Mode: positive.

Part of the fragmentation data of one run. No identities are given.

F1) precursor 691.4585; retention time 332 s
strong (>30%): 689.394 689.444 691.457
medium (5-30%): 109.048 184.073 213.117 215.127 687.431 688.375 688.408

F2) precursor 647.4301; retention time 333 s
strong (>30%): 259.166 645.401 647.436
medium (5-30%): 119.085 135.120 187.145 281.250 491.308 644.401 645.321

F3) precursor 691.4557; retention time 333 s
strong (>30%): 688.422 689.389 691.457
medium (5-30%): 139.075 184.072 187.115 189.120 215.119 249.149 395.261

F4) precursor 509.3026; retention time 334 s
strong (>30%): 509.309
medium (5-30%): 155.111 211.135 287.240 305.254 339.219 393.191 506.263 506.314 507.303

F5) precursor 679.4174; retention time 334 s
strong (>30%): 679.417
medium (5-30%): 184.075 469.252 491.312 675.883 676.383 677.377
weak (<5%): 163.108 477.293 492.313

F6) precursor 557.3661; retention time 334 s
strong (>30%): 554.332 555.345 557.360
medium (5-30%): 89.059 125.094 179.141 227.130 233.104 415.233 555.297

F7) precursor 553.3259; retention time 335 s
strong (>30%): 553.334
medium (5-30%): 121.099 263.197 281.243 291.194 536.320 550.355 551.264 551.310 551.351

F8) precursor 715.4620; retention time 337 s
strong (>30%): 215.127 369.225 541.339 712.405 713.423
medium (5-30%): 387.236 445.224 679.436 712.897 713.919

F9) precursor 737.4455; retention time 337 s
strong (>30%): 734.416 735.413 735.457 737.437
medium (5-30%): 199.136 215.130 397.221 733.436 734.375 735.903

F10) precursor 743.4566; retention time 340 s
strong (>30%): 171.100 227.128 275.197 293.213 399.236 415.229 569.341 707.444 740.401 741.431

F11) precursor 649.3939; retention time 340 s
strong (>30%): 647.417 649.389
medium (5-30%): 133.084 215.131 263.232 307.261 646.392 646.883 647.350 647.880

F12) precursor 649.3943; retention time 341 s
strong (>30%): 647.381 647.429 649.393
medium (5-30%): 89.061 133.084 215.127 307.264 629.405 646.393 646.874
